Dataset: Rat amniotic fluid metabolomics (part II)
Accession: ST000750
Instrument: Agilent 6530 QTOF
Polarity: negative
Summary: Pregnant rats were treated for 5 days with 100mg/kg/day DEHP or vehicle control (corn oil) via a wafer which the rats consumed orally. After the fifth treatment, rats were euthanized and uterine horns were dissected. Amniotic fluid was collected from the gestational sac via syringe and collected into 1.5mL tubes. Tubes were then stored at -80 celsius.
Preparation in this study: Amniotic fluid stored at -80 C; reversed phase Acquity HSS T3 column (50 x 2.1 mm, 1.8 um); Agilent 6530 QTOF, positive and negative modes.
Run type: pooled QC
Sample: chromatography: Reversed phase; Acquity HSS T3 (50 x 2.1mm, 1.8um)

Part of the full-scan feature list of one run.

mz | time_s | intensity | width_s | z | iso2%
334.076 | 144 | 1.0e3 | 11 | - | -
404.157 | 144 | 2.6e3 | 4 | 1 | -
239.078 | 144 | 2.5e3 | 4 | - | -
99.009 | 144 | 2.5e3 | 8 | - | -
967.004 | 144 | 2.2e3 | 1328 | 1 | -
243.134 | 144 | 1.5e3 | 7 | - | -
262.058 | 144 | 1.5e3 | 8 | - | -
345.992 | 144 | 1.4e3 | 10 | - | -
186.041 | 144 | 1.4e3 | 6 | - | -
218.102 | 144 | 1.3e3 | 9 | - | -
292.012 | 144 | 9.3e2 | 10 | - | -
481.090 | 145 | 3.9e3 | 10 | - | -
223.034 | 145 | 1.8e3 | 10 | - | -
144.066 | 145 | 1.4e3 | 11 | - | -
221.057 | 145 | 1.2e3 | 4 | - | -
331.096 | 145 | 9.9e2 | 4 | - | -
147.010 | 145 | 4.7e3 | 9 | - | -
87.045 | 145 | 3.6e3 | 7 | - | -
409.091 | 145 | 2.0e3 | 10 | - | -
332.083 | 145 | 1.1e3 | 4 | - | -
586.122 | 145 | 1.0e3 | 8 | - | -
224.028 | 146 | 4.7e3 | 10 | - | -
147.012 | 146 | 4.0e3 | 6 | - | -
351.004 | 146 | 1.7e3 | 4 | - | -
668.150 | 146 | 1.4e3 | 8 | - | -
472.076 | 146 | 1.3e3 | 8 | - | -
345.137 | 146 | 1.2e3 | 10 | - | -
443.139 | 146 | 1.0e3 | 10 | - | -
470.079 | 146 | 2.9e3 | 7 | - | -
295.043 | 146 | 2.0e3 | 5 | - | -
446.138 | 146 | 1.5e3 | 6 | - | -
554.165 | 146 | 1.1e3 | 7 | - | -
248.114 | 146 | 1.0e3 | 9 | - | -
422.155 | 147 | 3.9e3 | 6 | 1 | -
293.054 | 147 | 3.0e3 | 8 | - | -
290.015 | 147 | 2.4e3 | 7 | - | -
403.075 | 147 | 2.2e3 | 9 | 1 | 47
210.075 | 147 | 1.7e3 | 7 | - | -
257.077 | 147 | 1.5e3 | 5 | - | -
518.187 | 147 | 1.1e3 | 7 | - | -
309.996 | 147 | 1.1e3 | 4 | - | -
591.150 | 147 | 1.0e3 | 8 | - | -
384.075 | 147 | 9.7e2 | 6 | - | -
200.048 | 147 | 4.8e3 | 8 | - | -
267.096 | 147 | 2.0e3 | 4 | - | -
352.004 | 147 | 1.8e3 | 6 | - | -
303.082 | 147 | 1.7e3 | 7 | - | -
202.045 | 147 | 1.7e3 | 8 | - | -
472.069 | 147 | 1.4e3 | 5 | - | -
109.029 | 147 | 1.0e3 | 6 | - | -
326.123 | 147 | 1.0e3 | 10 | - | -
616.141 | 147 | 9.5e2 | 7 | - | -
600.164 | 148 | 5.0e3 | 8 | 1 | 10
418.040 | 148 | 3.1e3 | 8 | - | -
421.045 | 148 | 1.9e3 | 9 | 1 | -
355.147 | 148 | 1.1e3 | 7 | - | -
751.254 | 148 | 1.1e3 | 7 | 1 | -
473.064 | 148 | 9.3e2 | 4 | - | -
191.014 | 148 | 5.0e3 | 6 | - | -
429.075 | 148 | 4.0e3 | 9 | - | -
710.224 | 148 | 3.9e3 | 7 | 1 | -
471.075 | 148 | 2.9e3 | 8 | - | -
589.154 | 148 | 2.0e3 | 8 | - | -
428.067 | 148 | 1.9e3 | 9 | - | -
487.097 | 148 | 1.8e3 | 10 | - | -
606.179 | 148 | 1.6e3 | 8 | 1 | -
725.253 | 148 | 1.1e3 | 8 | 1 | -
482.093 | 148 | 9.9e2 | 10 | - | -
135.030 | 149 | 2.5e3 | 9 | - | -
719.238 | 149 | 2.4e3 | 8 | 1 | -
590.144 | 149 | 1.6e3 | 8 | - | -
207.050 | 149 | 1.5e3 | 19 | - | -
446.146 | 149 | 1.4e3 | 4 | - | -
787.224 | 149 | 1.4e3 | 8 | 1 | -
195.050 | 149 | 1.0e3 | 11 | - | -
614.171 | 149 | 1.0e3 | 8 | - | -
397.124 | 149 | 9.8e2 | 7 | - | -
235.073 | 149 | 3.5e3 | 10 | 1 | -
420.045 | 149 | 2.1e3 | 9 | - | -
295.035 | 150 | 1.9e3 | 3 | - | -
301.052 | 150 | 1.3e3 | 5 | - | -
474.074 | 150 | 1.2e3 | 8 | - | -
218.046 | 150 | 9.3e2 | 5 | - | -
296.100 | 150 | 3.3e3 | 4 | - | -
290.016 | 150 | 2.4e3 | 5 | - | -
310.001 | 150 | 1.4e3 | 6 | - | -
286.003 | 150 | 1.3e3 | 11 | - | -
209.065 | 150 | 1.2e3 | 19 | - | -
145.057 | 150 | 1.0e3 | 22 | - | -
332.078 | 151 | 2.4e3 | 4 | - | -
237.067 | 151 | 1.9e3 | 8 | - | -
461.178 | 151 | 1.7e3 | 4 | 1 | -
218.996 | 151 | 1.3e3 | 7 | - | -
299.975 | 151 | 1.1e3 | 10 | - | -
154.918 | 151 | 9.7e2 | 10 | - | -
206.995 | 151 | 1.5e3 | 6 | - | -
368.032 | 151 | 1.1e3 | 9 | - | -
362.017 | 152 | 2.5e3 | 6 | - | -
141.016 | 152 | 1.6e3 | 4 | - | -
129.019 | 152 | 4.0e3 | 12 | - | -
162.838 | 152 | 1.0e3 | 5 | - | -
317.065 | 154 | 1.1e3 | 16 | - | -
269.087 | 154 | 1.0e3 | 4 | - | -
186.930 | 155 | 1.2e3 | 4 | - | -
242.942 | 155 | 2.9e3 | 5 | - | -
226.917 | 156 | 1.3e3 | 16 | - | -
190.927 | 157 | 1.4e3 | 34 | - | -
219.076 | 157 | 1.1e3 | 12 | - | -
130.963 | 159 | 1.1e3 | 23 | - | -
188.056 | 159 | 1.1e3 | 5 | - | -
191.019 | 160 | 2.8e3 | 56 | - | -
179.050 | 161 | 1.6e3 | 10 | - | -
186.929 | 161 | 1.1e3 | 30 | - | -
102.957 | 161 | 1.9e3 | 24 | - | -
232.919 | 161 | 1.4e3 | 23 | - | -
207.931 | 161 | 1.1e3 | 14 | - | -
164.939 | 162 | 4.2e3 | 14 | - | -
242.943 | 162 | 3.7e3 | 27 | - | -
225.085 | 162 | 2.4e3 | 7 | 1 | -
331.113 | 164 | 4.4e3 | 7 | 1 | -
235.925 | 166 | 9.3e2 | 23 | - | -
131.035 | 166 | 1.8e3 | 5 | - | -
166.926 | 166 | 1.3e3 | 29 | - | -
96.966 | 167 | 2.0e3 | 9 | - | -
284.055 | 168 | 3.0e3 | 4 | - | -
179.054 | 168 | 1.7e3 | 15 | - | -
294.084 | 168 | 1.0e3 | 5 | - | -
286.054 | 168 | 9.4e2 | 5 | - | -
217.032 | 168 | 1.2e3 | 11 | - | -
233.018 | 169 | 1.1e3 | 8 | - | -
301.055 | 169 | 9.7e2 | 4 | - | -
180.973 | 169 | 2.7e3 | 32 | - | -
160.841 | 169 | 9.3e2 | 13 | - | -
197.023 | 170 | 1.5e3 | 18 | - | -
178.976 | 170 | 1.3e3 | 20 | - | -
116.071 | 170 | 1.2e3 | 49 | - | -
146.982 | 171 | 2.3e3 | 25 | - | -
248.962 | 171 | 2.0e3 | 24 | - | -
304.917 | 172 | 1.1e3 | 20 | - | -
229.069 | 172 | 9.4e2 | 8 | - | -
164.935 | 173 | 3.3e3 | 12 | - | -
185.043 | 173 | 3.1e3 | 8 | - | -
157.012 | 173 | 2.8e3 | 26 | - | -
226.918 | 173 | 1.0e3 | 15 | - | -
161.076 | 174 | 1.5e3 | 8 | - | -
161.079 | 174 | 1.6e3 | 4 | - | -
310.931 | 174 | 1.4e3 | 24 | - | -
190.929 | 174 | 1.4e3 | 3 | - | -
247.015 | 175 | 9.5e2 | 8 | - | -
209.059 | 175 | 1.2e3 | 6 | - | -
199.023 | 176 | 1.1e3 | 5 | - | -
330.116 | 177 | 4.1e3 | 17 | 1 | -
308.085 | 178 | 9.9e2 | 9 | - | -
416.055 | 179 | 2.1e3 | 6 | - | -
437.398 | 179 | 1.6e3 | 5 | - | -
358.148 | 180 | 1.4e3 | 7 | 1 | -
87.045 | 180 | 1.1e3 | 4 | - | -
230.954 | 180 | 1.1e3 | 4 | - | -
355.080 | 180 | 9.6e2 | 9 | - | -
240.979 | 180 | 1.5e3 | 5 | - | -
281.107 | 181 | 1.4e3 | 7 | - | -
235.926 | 182 | 9.6e2 | 11 | - | -
225.086 | 184 | 2.2e3 | 6 | - | -
164.072 | 184 | 9.9e2 | 4 | - | -
406.022 | 185 | 1.1e3 | 21 | - | -
164.932 | 186 | 2.1e3 | 12 | - | -
344.047 | 188 | 3.0e3 | 25 | - | -
527.109 | 188 | 2.7e3 | 3 | 1 | -
318.031 | 188 | 1.5e3 | 9 | - | -
370.041 | 189 | 1.1e3 | 3 | - | -
422.064 | 189 | 1.3e3 | 9 | - | -
528.184 | 189 | 1.1e3 | 7 | - | -
288.092 | 190 | 1.4e3 | 21 | - | -
414.086 | 190 | 1.7e3 | 11 | - | -
595.162 | 190 | 1.4e3 | 15 | - | -
255.232 | 190 | 1.1e3 | 14 | - | -
370.044 | 191 | 1.2e3 | 23 | - | -
308.081 | 191 | 1.1e3 | 15 | - | -
340.036 | 191 | 1.1e3 | 23 | - | -
318.036 | 192 | 1.4e3 | 6 | - | -
344.973 | 192 | 1.2e3 | 9 | - | -
484.037 | 193 | 1.0e3 | 16 | - | -
302.057 | 194 | 2.8e3 | 18 | - | -
416.050 | 194 | 2.6e3 | 19 | - | -
277.066 | 194 | 2.2e3 | 20 | - | -
217.020 | 194 | 9.6e2 | 5 | - | -
332.096 | 195 | 1.6e3 | 11 | - | -
217.017 | 195 | 9.3e2 | 3 | - | -
343.978 | 195 | 4.1e3 | 13 | - | -
579.139 | 195 | 2.3e3 | 14 | 1 | -
382.100 | 196 | 5.1e3 | 6 | 1 | -
527.109 | 196 | 4.2e3 | 3 | 1 | 36
345.974 | 196 | 2.5e3 | 13 | - | -
589.154 | 196 | 2.4e3 | 14 | - | -
519.152 | 196 | 2.1e3 | 13 | 1 | -
481.176 | 196 | 1.8e3 | 6 | - | -
346.106 | 196 | 1.5e3 | 2 | - | -
513.133 | 196 | 1.1e3 | 9 | - | -
96.961 | 196 | 5.0e3 | 15 | - | -
490.126 | 196 | 3.3e3 | 4 | - | -
342.970 | 196 | 2.5e3 | 4 | - | -
710.245 | 196 | 2.3e3 | 5 | 1 | -
344.970 | 196 | 2.2e3 | 3 | - | -
941.381 | 196 | 2.2e3 | 4 | 1 | -
481.180 | 196 | 2.0e3 | 8 | - | -
378.947 | 196 | 1.9e3 | 3 | - | -
380.941 | 196 | 1.5e3 | 3 | - | -
526.104 | 196 | 1.4e3 | 4 | - | -
993.323 | 196 | 1.2e3 | 6 | 1 | 59
255.232 | 196 | 1.1e3 | 21 | - | -
573.128 | 196 | 1.1e3 | 11 | - | -
146.082 | 197 | 4.1e3 | 12 | - | -
762.259 | 197 | 2.1e3 | 5 | - | -
491.131 | 197 | 2.1e3 | 5 | - | -
758.246 | 197 | 1.9e3 | 7 | 1 | 41
306.992 | 197 | 1.8e3 | 4 | - | -
752.230 | 197 | 1.7e3 | 6 | - | -
213.005 | 197 | 1.5e3 | 7 | - | -
475.170 | 197 | 1.2e3 | 6 | - | -
678.296 | 197 | 9.6e2 | 4 | 1 | -
511.138 | 197 | 2.3e3 | 14 | - | -
518.158 | 197 | 1.4e3 | 13 | - | -
308.085 | 197 | 1.4e3 | 12 | - | -
307.999 | 197 | 1.1e3 | 15 | - | -
287.094 | 198 | 5.0e3 | 25 | - | -
453.094 | 198 | 1.8e3 | 5 | - | -
286.241 | 198 | 1.4e3 | 25 | - | -
412.035 | 199 | 9.6e2 | 3 | - | -
358.149 | 199 | 4.3e3 | 3 | 1 | -
279.987 | 200 | 9.3e2 | 5 | - | -
157.012 | 201 | 2.3e3 | 12 | - | -
149.027 | 201 | 1.7e3 | 6 | - | -
229.068 | 201 | 1.5e3 | 5 | - | -
217.022 | 201 | 1.9e3 | 6 | - | -
166.925 | 201 | 1.2e3 | 13 | - | -
146.982 | 202 | 1.7e3 | 11 | - | -
248.963 | 202 | 1.6e3 | 12 | - | -
177.014 | 202 | 9.7e2 | 8 | - | -
242.944 | 203 | 4.1e3 | 12 | - | -
102.957 | 203 | 1.8e3 | 11 | - | -
130.962 | 203 | 1.0e3 | 6 | - | -
178.976 | 203 | 1.3e3 | 17 | - | -
190.928 | 204 | 1.3e3 | 12 | - | -
232.916 | 204 | 1.2e3 | 7 | - | -
217.026 | 204 | 1.2e3 | 8 | - | -
207.931 | 204 | 9.5e2 | 11 | - | -
207.051 | 205 | 1.6e3 | 14 | - | -
164.932 | 206 | 3.1e3 | 13 | - | -
180.973 | 206 | 2.7e3 | 13 | - | -
310.931 | 206 | 1.4e3 | 11 | - | -
130.964 | 207 | 1.0e3 | 8 | - | -
249.036 | 208 | 1.1e3 | 9 | - | -
247.015 | 208 | 1.4e3 | 8 | - | -
270.095 | 208 | 1.2e3 | 9 | - | -
257.099 | 209 | 3.5e3 | 3 | - | -
177.011 | 209 | 1.7e3 | 7 | - | -
247.012 | 209 | 1.3e3 | 10 | - | -
229.069 | 209 | 4.1e3 | 2 | - | -
297.118 | 209 | 1.3e3 | 2 | - | -
207.930 | 210 | 1.0e3 | 5 | - | -
401.028 | 210 | 2.2e3 | 11 | - | -
343.127 | 210 | 1.9e3 | 3 | - | -
335.036 | 211 | 2.6e3 | 10 | 1 | -
256.078 | 211 | 1.5e3 | 9 | - | -
325.014 | 211 | 1.5e3 | 5 | - | -
559.111 | 211 | 1.4e3 | 8 | 1 | 84
349.012 | 211 | 9.4e2 | 8 | - | -
253.120 | 212 | 2.6e3 | 4 | - | -
254.080 | 212 | 4.4e3 | 8 | - | -
487.112 | 213 | 3.2e3 | 7 | 1 | -
145.052 | 213 | 2.5e3 | 4 | - | -
879.273 | 213 | 1.6e3 | 6 | - | -
498.144 | 213 | 1.4e3 | 7 | - | -
495.116 | 213 | 1.2e3 | 6 | - | -
549.095 | 213 | 1.0e3 | 7 | - | -
711.165 | 213 | 1.0e3 | 3 | - | -
213.006 | 213 | 1.0e3 | 5 | - | -
709.165 | 213 | 1.0e3 | 7 | - | -
483.092 | 213 | 1.9e3 | 6 | 1 | 45
481.097 | 213 | 1.6e3 | 7 | 1 | -
883.291 | 213 | 1.5e3 | 6 | - | -
490.113 | 213 | 1.2e3 | 7 | - | -
195.113 | 213 | 1.1e3 | 5 | - | -
398.168 | 213 | 1.0e3 | 7 | - | -
655.225 | 214 | 4.6e3 | 6 | 1 | -
649.209 | 214 | 4.4e3 | 5 | 1 | -
499.135 | 214 | 3.3e3 | 7 | 1 | -
868.263 | 214 | 2.1e3 | 5 | 1 | -
875.279 | 214 | 1.7e3 | 5 | 1 | -
717.194 | 214 | 1.6e3 | 6 | - | -
715.180 | 214 | 1.2e3 | 7 | - | -
702.145 | 214 | 1.0e3 | 5 | 1 | 64
251.082 | 214 | 1.0e3 | 4 | - | -
265.035 | 214 | 2.5e3 | 6 | - | -
877.276 | 214 | 2.5e3 | 5 | 1 | -
870.259 | 214 | 2.4e3 | 5 | 1 | 71
264.043 | 214 | 1.8e3 | 7 | - | -
135.030 | 214 | 1.5e3 | 7 | - | -
839.311 | 214 | 1.4e3 | 5 | 1 | -
881.289 | 214 | 1.4e3 | 6 | 1 | -
204.212 | 214 | 1.4e3 | 7 | - | -
523.142 | 214 | 1.2e3 | 5 | - | -
710.176 | 214 | 1.0e3 | 4 | - | -
497.140 | 215 | 4.2e3 | 7 | - | -
489.109 | 215 | 3.4e3 | 7 | - | -
323.021 | 215 | 2.5e3 | 10 | 1 | -
841.306 | 215 | 2.2e3 | 5 | 1 | 62
405.225 | 215 | 2.1e3 | 4 | - | -
249.087 | 215 | 2.1e3 | 7 | - | -
207.073 | 215 | 1.7e3 | 3 | - | -
719.188 | 215 | 1.4e3 | 7 | 1 | 56
551.091 | 215 | 1.0e3 | 7 | - | -
421.217 | 215 | 9.4e2 | 6 | - | -
240.076 | 215 | 4.1e3 | 5 | - | -
144.066 | 215 | 1.6e3 | 6 | - | -
99.045 | 215 | 1.1e3 | 7 | - | -
307.071 | 215 | 1.1e3 | 7 | - | -
713.181 | 215 | 1.0e3 | 6 | 1 | -
260.066 | 216 | 9.7e2 | 6 | - | -
384.162 | 216 | 9.7e2 | 5 | - | -
325.015 | 216 | 1.4e3 | 4 | - | -
339.057 | 217 | 3.8e3 | 11 | - | -
329.029 | 217 | 1.5e3 | 11 | 1 | 72
341.051 | 217 | 1.5e3 | 11 | - | -
89.025 | 218 | 2.9e3 | 15 | - | -
382.101 | 218 | 4.8e3 | 5 | 1 | -
293.060 | 218 | 1.2e3 | 4 | - | -
315.097 | 218 | 9.5e2 | 7 | - | -
215.033 | 219 | 1.8e3 | 14 | - | -
201.038 | 219 | 1.2e3 | 4 | - | -
217.030 | 219 | 9.3e2 | 12 | - | -
146.982 | 219 | 2.4e3 | 9 | - | -
310.115 | 219 | 1.3e3 | 9 | - | -
157.012 | 220 | 2.3e3 | 13 | - | -
310.931 | 220 | 1.5e3 | 10 | - | -
458.179 | 220 | 1.3e3 | 4 | - | -
197.023 | 222 | 1.7e3 | 13 | - | -
235.925 | 223 | 1.1e3 | 43 | - | -
304.914 | 225 | 1.2e3 | 25 | - | -
209.066 | 226 | 9.4e2 | 60 | - | -
232.914 | 227 | 1.2e3 | 4 | - | -
239.009 | 228 | 1.1e3 | 7 | - | -
311.005 | 228 | 9.7e2 | 7 | - | -
249.037 | 228 | 2.8e3 | 6 | - | -
422.114 | 230 | 1.6e3 | 3 | - | -
190.928 | 231 | 1.2e3 | 21 | - | -
255.232 | 231 | 1.1e3 | 37 | - | -
310.931 | 231 | 1.8e3 | 7 | - | -
316.003 | 231 | 1.5e3 | 6 | - | -
437.217 | 231 | 1.5e3 | 4 | - | -
286.090 | 231 | 1.4e3 | 6 | - | -
473.193 | 232 | 3.6e3 | 3 | 1 | 36
332.097 | 232 | 1.6e3 | 5 | - | -
318.002 | 232 | 1.4e3 | 4 | - | -
265.111 | 232 | 1.3e3 | 5 | 1 | -
308.135 | 232 | 2.3e3 | 7 | - | -
104.953 | 236 | 1.0e3 | 18 | - | -
248.961 | 237 | 2.0e3 | 34 | - | -
197.023 | 237 | 1.9e3 | 18 | - | -
137.024 | 241 | 1.4e3 | 10 | - | -
322.141 | 241 | 1.0e3 | 14 | - | -
196.062 | 242 | 2.0e3 | 4 | - | -
190.053 | 242 | 1.6e3 | 12 | - | -
308.079 | 243 | 1.2e3 | 9 | - | -
102.957 | 247 | 2.4e3 | 39 | - | -
215.033 | 247 | 1.6e3 | 14 | - | -
310.931 | 247 | 1.9e3 | 26 | - | -
284.125 | 249 | 3.9e3 | 10 | 1 | -
207.931 | 249 | 1.4e3 | 57 | - | -
232.916 | 249 | 1.8e3 | 27 | - | -
300.902 | 249 | 1.1e3 | 9 | - | -
222.077 | 252 | 3.2e3 | 5 | 1 | -
146.982 | 252 | 1.6e3 | 23 | - | -
158.082 | 254 | 1.9e3 | 12 | - | -
207.051 | 255 | 1.4e3 | 60 | - | -
203.082 | 256 | 2.2e3 | 6 | 1 | -
333.025 | 257 | 1.0e3 | 10 | - | -
265.030 | 257 | 3.3e3 | 8 | - | -
254.080 | 257 | 1.3e3 | 6 | - | -
349.089 | 257 | 1.2e3 | 5 | - | -
255.001 | 257 | 1.0e3 | 7 | - | -
327.001 | 258 | 2.4e3 | 8 | - | -
343.072 | 258 | 1.6e3 | 4 | - | -
241.069 | 258 | 3.1e3 | 7 | - | -
189.011 | 259 | 2.7e3 | 10 | - | -
394.987 | 259 | 9.8e2 | 12 | - | -
131.062 | 259 | 2.0e3 | 7 | - | -
411.058 | 259 | 9.7e2 | 5 | - | -
181.017 | 262 | 1.3e3 | 3 | - | -
145.043 | 262 | 2.5e3 | 5 | - | -
304.916 | 263 | 1.2e3 | 12 | - | -
248.970 | 264 | 1.8e3 | 6 | - | -
116.071 | 268 | 9.4e2 | 17 | - | -
310.930 | 270 | 1.8e3 | 16 | - | -
304.913 | 271 | 1.2e3 | 28 | - | -
215.031 | 272 | 1.1e3 | 6 | - | -
349.100 | 274 | 1.0e3 | 12 | - | -
281.110 | 274 | 4.6e3 | 13 | 1 | -
178.976 | 274 | 1.6e3 | 65 | - | -
166.924 | 274 | 1.5e3 | 63 | - | -
